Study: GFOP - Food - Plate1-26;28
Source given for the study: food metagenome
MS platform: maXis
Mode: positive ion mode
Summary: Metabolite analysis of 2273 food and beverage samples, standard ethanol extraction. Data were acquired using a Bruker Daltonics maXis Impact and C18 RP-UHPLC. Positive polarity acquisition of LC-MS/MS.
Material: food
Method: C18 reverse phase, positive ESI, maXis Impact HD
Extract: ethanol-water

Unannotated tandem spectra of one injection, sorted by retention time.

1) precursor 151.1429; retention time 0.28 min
76.0762 ... 1000; 135.0280 ... 340; 58.0669 ... 258; 110.0331 ... 131; 59.0732 ... 90; 77.0789 ... 40

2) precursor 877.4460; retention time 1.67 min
877.4469 ... 1000; 400.1801 ... 82; 531.2235 ... 67; 347.2300 ... 63; 271.1360 ... 49; 478.2699 ... 46; 455.2294 ... 45; 438.1994 ... 40; 514.1927 ... 38; 613.2642 ... 32; 532.2248 ... 32; 432.1493 ... 31; 515.1986 ... 27; 301.1129 ... 24

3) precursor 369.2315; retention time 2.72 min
185.1271 ... 1000; 213.1227 ... 327; 230.1513 ... 211; 289.6850 ... 198; 241.1599 ... 197; 186.1287 ... 181; 229.1534 ... 173; 341.2159 ... 170; 70.0663 ... 123; 290.1883 ... 83; 170.1230 ... 82; 84.0841 ... 54; 342.2198 ... 54; 184.1168 ... 46

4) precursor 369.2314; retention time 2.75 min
185.1272 ... 1000; 213.1225 ... 209; 229.1532 ... 174; 241.1593 ... 160; 230.1488 ... 141; 289.6863 ... 132; 341.2184 ... 113; 186.1304 ... 86; 170.1232 ... 79; 70.0658 ... 60; 303.6844 ... 55; 369.2317 ... 38; 126.0912 ... 35; 342.2204 ... 32

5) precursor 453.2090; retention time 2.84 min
120.0796 ... 1000; 177.1010 ... 764; 255.1441 ... 393; 343.2078 ... 304; 205.0958 ... 188; 175.1185 ... 158; 288.0805 ... 140; 272.1709 ... 125; 178.1051 ... 93; 121.0836 ... 85; 173.0557 ... 78; 231.0572 ... 64; 326.1801 ... 61; 140.0818 ... 60

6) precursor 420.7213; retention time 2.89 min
120.0796 ... 1000; 322.1875 ... 303; 129.1012 ... 235; 175.1175 ... 134; 121.0839 ... 99; 186.1225 ... 88; 235.1042 ... 79; 191.1169 ... 78; 158.0906 ... 65; 301.1487 ... 48; 311.6708 ... 45; 323.1947 ... 44; 84.0812 ... 41; 103.0541 ... 37

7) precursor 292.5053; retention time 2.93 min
120.0796 ... 1000; 129.1010 ... 393; 113.0693 ... 374; 84.0814 ... 358; 104.0523 ... 303; 159.0762 ... 202; 175.1155 ... 188; 158.0915 ... 118; 190.0976 ... 110; 130.0975 ... 98; 70.0668 ... 96; 191.1164 ... 95; 86.0975 ... 94; 161.0735 ... 91

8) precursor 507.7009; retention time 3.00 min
507.7006 ... 1000; 485.1813 ... 486; 120.0794 ... 453; 459.1657 ... 298; 255.1439 ... 293; 343.2068 ... 219; 243.0939 ... 215; 175.1187 ... 212; 477.6827 ... 207; 331.1046 ... 204; 498.6982 ... 196; 478.1815 ... 184; 460.1645 ... 169; 272.1701 ... 165

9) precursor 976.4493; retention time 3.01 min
976.4481 ... 1000; 343.2068 ... 83; 458.2362 ... 46; 255.1451 ... 22; 272.1692 ... 12; 344.2104 ... 11; 175.1191 ... 8; 459.2352 ... 8; 276.1325 ... 8; 326.1804 ... 6; 705.2855 ... 5; 616.2410 ... 5

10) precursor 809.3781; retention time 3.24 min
809.3748 ... 1000; 457.1564 ... 524; 475.1653 ... 430; 328.1129 ... 429; 346.1237 ... 370; 244.1648 ... 299; 604.2069 ... 270; 227.0650 ... 242; 259.0917 ... 237; 129.1015 ... 221; 240.1325 ... 190; 231.0960 ... 187; 759.3887 ... 168; 372.2602 ... 150

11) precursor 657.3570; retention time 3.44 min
143.1161 ... 1000; 284.1946 ... 812; 171.1115 ... 658; 355.2322 ... 291; 86.0965 ... 287; 461.2710 ... 244; 185.1276 ... 244; 157.1325 ... 241; 218.1494 ... 241; 649.3517 ... 193; 574.7944 ... 176; 317.2170 ... 154; 657.3613 ... 150; 313.1835 ... 127

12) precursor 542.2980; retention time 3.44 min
187.1058 ... 1000; 129.1011 ... 187; 86.0963 ... 173; 70.0661 ... 159; 429.2183 ... 94; 188.1090 ... 91; 226.1526 ... 90; 446.2449 ... 70; 529.2827 ... 70; 336.1637 ... 67; 254.1255 ... 66; 197.0985 ... 64; 227.1039 ... 63; 342.1850 ... 63

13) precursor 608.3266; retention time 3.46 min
173.1263 ... 1000; 608.3260 ... 422; 450.7537 ... 198; 201.1229 ... 197; 508.2691 ... 138; 174.1304 ... 134; 175.1172 ... 130; 422.2458 ... 127; 129.1009 ... 123; 508.7661 ... 103; 451.2568 ... 88; 474.2800 ... 75; 120.0805 ... 67; 128.1055 ... 65

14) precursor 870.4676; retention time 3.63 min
684.3674 ... 1000; 571.2816 ... 683; 685.3704 ... 389; 554.2554 ... 308; 667.3401 ... 286; 870.4671 ... 225; 572.2845 ... 201; 458.1986 ... 172; 656.3718 ... 159; 666.3574 ... 153; 543.2866 ... 150; 526.2632 ... 129; 330.1400 ... 115; 639.3448 ... 115

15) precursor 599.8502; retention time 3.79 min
599.8502 ... 1000; 441.2649 ... 554; 120.0785 ... 534; 143.1150 ... 341; 441.7660 ... 294; 514.7978 ... 278; 171.1100 ... 267; 515.3002 ... 164; 185.0890 ... 110; 432.7528 ... 86; 272.1680 ... 82; 255.1414 ... 79; 584.3573 ... 79; 567.3314 ... 78

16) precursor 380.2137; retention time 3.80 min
120.0783 ... 1000; 221.1251 ... 747; 176.1037 ... 266; 158.0937 ... 183; 101.0692 ... 170; 177.1002 ... 111; 121.0815 ... 96; 222.1304 ... 92; 279.1669 ... 55; 86.0947 ... 44; 203.1153 ... 42; 136.0772 ... 41; 74.0596 ... 40; 175.1180 ... 34

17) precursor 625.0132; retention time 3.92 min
622.0283 ... 1000; 623.0312 ... 173; 540.0056 ... 112; 477.9888 ... 42; 558.0163 ... 35

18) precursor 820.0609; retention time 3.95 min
417.1607 ... 1000; 346.1228 ... 854; 546.2037 ... 548; 328.1129 ... 475; 217.0801 ... 406; 213.0845 ... 393; 762.4225 ... 383; 680.8845 ... 380; 681.3897 ... 313; 762.9180 ... 302; 418.1657 ... 259; 820.0637 ... 259; 175.1156 ... 214; 310.1027 ... 204

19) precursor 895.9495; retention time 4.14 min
380.1439 ... 1000; 251.1011 ... 531; 223.1061 ... 505; 649.8370 ... 335; 650.3401 ... 260; 895.9482 ... 242; 475.2246 ... 239; 381.1460 ... 204; 689.3577 ... 199; 493.2281 ... 185; 802.4391 ... 124; 398.1670 ... 111; 706.3802 ... 104; 650.8444 ... 88

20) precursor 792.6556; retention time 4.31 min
472.2758 ... 1000; 298.1747 ... 504; 185.0907 ... 419; 724.3900 ... 412; 473.2784 ... 368; 242.1116 ... 365; 280.1648 ... 330; 397.2419 ... 305; 171.1114 ... 299; 260.1231 ... 296; 619.3426 ... 284; 120.0797 ... 274; 597.3375 ... 273; 789.4501 ... 264

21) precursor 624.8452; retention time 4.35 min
622.0281 ... 1000; 623.0314 ... 156; 540.0052 ... 122; 129.1009 ... 116; 234.1428 ... 78; 171.1109 ... 67; 86.0964 ... 66; 245.0764 ... 50; 477.9885 ... 49; 392.1442 ... 47; 558.0162 ... 45; 534.2187 ... 44; 463.1806 ... 33

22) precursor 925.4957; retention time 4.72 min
925.4984 ... 1000; 922.0071 ... 576; 488.2887 ... 449; 199.1787 ... 438; 227.1740 ... 361; 86.0961 ... 269; 398.2411 ... 264; 284.1948 ... 226; 793.0853 ... 223; 923.0097 ... 158; 147.1106 ... 144; 285.1544 ... 139; 793.4227 ... 138; 793.7502 ... 128

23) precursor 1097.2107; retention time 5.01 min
1097.2092 ... 1000; 854.3638 ... 287; 129.1008 ... 179; 940.4363 ... 125; 948.4836 ... 118; 940.9391 ... 106; 1061.5664 ... 96; 855.3732 ... 95; 402.1608 ... 84; 501.2299 ... 78; 391.2351 ... 72; 949.4860 ... 70; 244.1283 ... 67; 1066.4513 ... 60

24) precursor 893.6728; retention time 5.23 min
389.1754 ... 1000; 261.1182 ... 677; 332.1547 ... 639; 120.0779 ... 500; 502.2575 ... 296; 390.1786 ... 247; 234.0308 ... 197; 403.1397 ... 190; 276.1282 ... 158; 516.2213 ... 145; 333.1577 ... 142; 217.0771 ... 138; 302.0924 ... 127; 330.1595 ... 127

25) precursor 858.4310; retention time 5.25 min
185.1583 ... 1000; 213.1521 ... 474; 858.4284 ... 376; 230.0712 ... 271; 86.0938 ... 260; 850.9352 ... 250; 344.1087 ... 224; 850.4329 ... 218; 548.2905 ... 175; 794.3918 ... 174; 300.1454 ... 170; 442.2172 ... 159; 793.8900 ... 141; 851.4391 ... 141

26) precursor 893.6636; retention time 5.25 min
389.1704 ... 1000; 261.1151 ... 729; 332.1502 ... 599; 120.0763 ... 435; 502.2523 ... 263; 390.1730 ... 234; 403.1335 ... 221; 234.0293 ... 201; 276.1258 ... 156; 516.2170 ... 146; 302.0898 ... 119; 202.0573 ... 116; 217.0744 ... 116; 333.1551 ... 116

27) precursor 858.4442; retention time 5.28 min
185.1610 ... 1000; 213.1558 ... 400; 86.0956 ... 353; 858.4406 ... 321; 230.0726 ... 304; 850.4454 ... 235; 850.9473 ... 230; 548.2983 ... 203; 300.1506 ... 193; 327.1975 ... 190; 344.1171 ... 175; 732.4116 ... 163; 442.2263 ... 153; 261.1168 ... 148

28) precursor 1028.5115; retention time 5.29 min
389.1768 ... 1000; 332.1561 ... 511; 261.1190 ... 434; 502.2618 ... 320; 120.0771 ... 277; 390.1781 ... 272; 276.1269 ... 128; 403.1394 ... 94; 333.1567 ... 81; 516.2213 ... 81; 615.3442 ... 80; 262.1221 ... 76; 503.2660 ... 75; 391.1835 ... 73

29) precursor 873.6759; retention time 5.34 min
389.1810 ... 1000; 261.1216 ... 766; 120.0795 ... 710; 332.1582 ... 621; 502.2642 ... 308; 516.2288 ... 292; 403.1454 ... 282; 390.1857 ... 203; 276.1329 ... 201; 302.0977 ... 199; 333.1621 ... 194; 217.0797 ... 159; 262.1256 ... 146; 330.1612 ... 118

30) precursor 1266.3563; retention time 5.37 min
402.1979 ... 1000; 521.2240 ... 502; 516.2416 ... 398; 420.1755 ... 368; 273.1071 ... 321; 255.0968 ... 301; 701.3217 ... 287; 204.0966 ... 238; 403.2019 ... 193; 341.1458 ... 129; 522.2284 ... 125; 120.0787 ... 124; 385.1724 ... 119; 313.1508 ... 102

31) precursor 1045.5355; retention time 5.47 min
389.1825 ... 1000; 261.1223 ... 639; 332.1604 ... 471; 502.2627 ... 359; 120.0786 ... 315; 390.1827 ... 298; 333.1589 ... 136; 403.1427 ... 127; 716.3942 ... 105; 302.0956 ... 100; 615.3484 ... 93; 330.1669 ... 92; 516.2338 ... 90; 503.2622 ... 82

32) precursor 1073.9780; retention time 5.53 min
129.1010 ... 1000; 234.1448 ... 279; 389.1277 ... 250; 389.1805 ... 123; 159.0740 ... 100; 84.0820 ... 94; 228.1701 ... 92; 566.8199 ... 90; 86.0977 ... 87; 261.1592 ... 84; 186.1247 ... 83; 333.2134 ... 82; 233.1614 ... 81; 130.1031 ... 81

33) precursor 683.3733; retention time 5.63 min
683.3764 ... 1000; 120.0802 ... 164; 129.1011 ... 129; 86.0968 ... 114; 622.0355 ... 71; 261.1218 ... 50; 101.0714 ... 46; 131.0818 ... 45

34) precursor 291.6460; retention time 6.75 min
184.0722 ... 1000; 124.9989 ... 638; 162.9459 ... 471; 136.9289 ... 362; 198.9668 ... 354; 104.1066 ... 319; 240.0966 ... 246; 180.9549 ... 244; 166.0609 ... 224; 181.0264 ... 195; 154.9405 ... 170; 86.0969 ... 161; 112.9905 ... 125; 216.9768 ... 118

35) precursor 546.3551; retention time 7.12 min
184.0721 ... 1000; 104.1058 ... 203; 503.1861 ... 167; 546.3553 ... 139; 367.1903 ... 135; 521.1968 ... 79; 339.2857 ... 56; 146.9814 ... 53; 124.9989 ... 51; 485.2635 ... 51; 185.0766 ... 47; 368.2018 ... 39; 544.3414 ... 37; 210.9668 ... 36

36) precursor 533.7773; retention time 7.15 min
184.0721 ... 1000; 531.2550 ... 241; 104.1062 ... 230; 390.3093 ... 199; 497.1960 ... 143; 389.3054 ... 138; 479.1877 ... 117; 343.1910 ... 107; 124.9989 ... 91; 185.0760 ... 76; 532.2654 ... 72; 480.1876 ... 72; 504.3393 ... 48

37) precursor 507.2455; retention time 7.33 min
184.0721 ... 1000; 104.1066 ... 239; 124.9977 ... 76; 327.2898 ... 51; 492.3464 ... 43; 185.0755 ... 35; 86.0964 ... 32

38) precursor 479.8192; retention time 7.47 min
184.0720 ... 1000; 341.3047 ... 610; 342.3075 ... 123; 124.9995 ... 76; 310.3105 ... 73; 86.0964 ... 49; 202.0626 ... 48; 285.2722 ... 44; 109.1009 ... 41

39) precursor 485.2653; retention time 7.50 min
184.0720 ... 1000; 427.3000 ... 166; 313.2489 ... 102; 428.3006 ... 99; 124.9997 ... 94; 131.0855 ... 92; 341.3073 ... 87; 98.9836 ... 68; 342.7013 ... 66; 215.1800 ... 62; 445.3004 ... 60; 183.1143 ... 48

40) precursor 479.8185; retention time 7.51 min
184.0724 ... 1000; 124.9982 ... 144; 202.0630 ... 125; 185.0742 ... 86

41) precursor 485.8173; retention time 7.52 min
184.0727 ... 1000; 427.2929 ... 212; 185.0738 ... 131; 445.3096 ... 129; 428.2986 ... 107; 313.2527 ... 83; 98.9850 ... 76; 124.9996 ... 73; 91.0534 ... 57

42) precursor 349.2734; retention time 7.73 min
123.0795 ... 1000; 349.2751 ... 995; 293.2102 ... 931; 179.1428 ... 725; 294.2136 ... 268; 151.1116 ... 198; 135.0799 ... 195; 109.0653 ... 125; 180.1438 ... 114; 107.0853 ... 106; 331.2648 ... 106; 137.0926 ... 83; 124.0822 ... 70; 119.0843 ... 55

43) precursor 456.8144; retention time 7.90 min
184.0729 ... 1000; 388.3001 ... 119; 387.2979 ... 100; 185.0740 ... 97; 124.9997 ... 96; 311.1857 ... 77; 369.2851 ... 71; 427.3371 ... 58; 443.3236 ... 55; 244.1872 ... 53

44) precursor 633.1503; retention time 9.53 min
633.1507 ... 1000; 357.0668 ... 56; 492.4814 ... 40; 223.0635 ... 34; 356.0698 ... 30; 474.4678 ... 29; 225.0638 ... 28; 355.0652 ... 26; 373.0974 ... 24; 361.0305 ... 20; 283.0490 ... 20; 299.0582 ... 19; 224.0603 ... 18; 281.0483 ... 18

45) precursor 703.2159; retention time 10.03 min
355.0692 ... 1000; 223.0619 ... 502; 184.0722 ... 479; 299.0604 ... 459; 356.0690 ... 415; 359.0264 ... 365; 371.1017 ... 271; 285.0080 ... 264; 429.0873 ... 247; 357.0687 ... 238; 281.0490 ... 224; 225.0447 ... 172; 341.0191 ... 162; 297.0807 ... 152

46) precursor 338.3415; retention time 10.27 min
184.0726 ... 1000; 264.2604 ... 350; 236.2368 ... 172

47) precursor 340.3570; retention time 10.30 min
340.3566 ... 1000; 184.0704 ... 214; 264.2664 ... 137; 125.0010 ... 61; 88.0766 ... 55

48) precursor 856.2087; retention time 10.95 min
856.2075 ... 1000; 184.0722 ... 284; 355.0704 ... 144; 356.0682 ... 129; 357.0659 ... 129; 371.0995 ... 74; 223.0616 ... 64; 300.0630 ... 59; 299.0616 ... 55; 358.0668 ... 54; 301.0659 ... 54; 431.0871 ... 53; 360.0305 ... 47; 854.5739 ... 46

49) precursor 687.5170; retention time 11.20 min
687.5180 ... 1000; 685.4313 ... 52; 184.0712 ... 41

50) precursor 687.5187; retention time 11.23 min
687.5179 ... 1000; 184.0725 ... 82; 685.4312 ... 54

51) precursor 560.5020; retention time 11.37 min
560.5034 ... 1000; 559.5164 ... 381; 560.3944 ... 39; 559.4248 ... 34

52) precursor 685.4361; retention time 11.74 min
685.4363 ... 1000

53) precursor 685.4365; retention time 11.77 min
685.4366 ... 1000

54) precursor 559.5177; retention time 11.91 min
559.5181 ... 1000

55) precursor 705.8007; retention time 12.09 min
705.7984 ... 1000; 706.1354 ... 782; 705.4647 ... 766

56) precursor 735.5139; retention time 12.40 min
667.5255 ... 1000; 668.5283 ... 371; 669.5286 ... 117; 90.9762 ... 46

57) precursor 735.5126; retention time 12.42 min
667.5262 ... 1000; 668.5317 ... 560; 669.5334 ... 159; 184.0739 ... 63; 226.9485 ... 53; 349.2186 ... 50
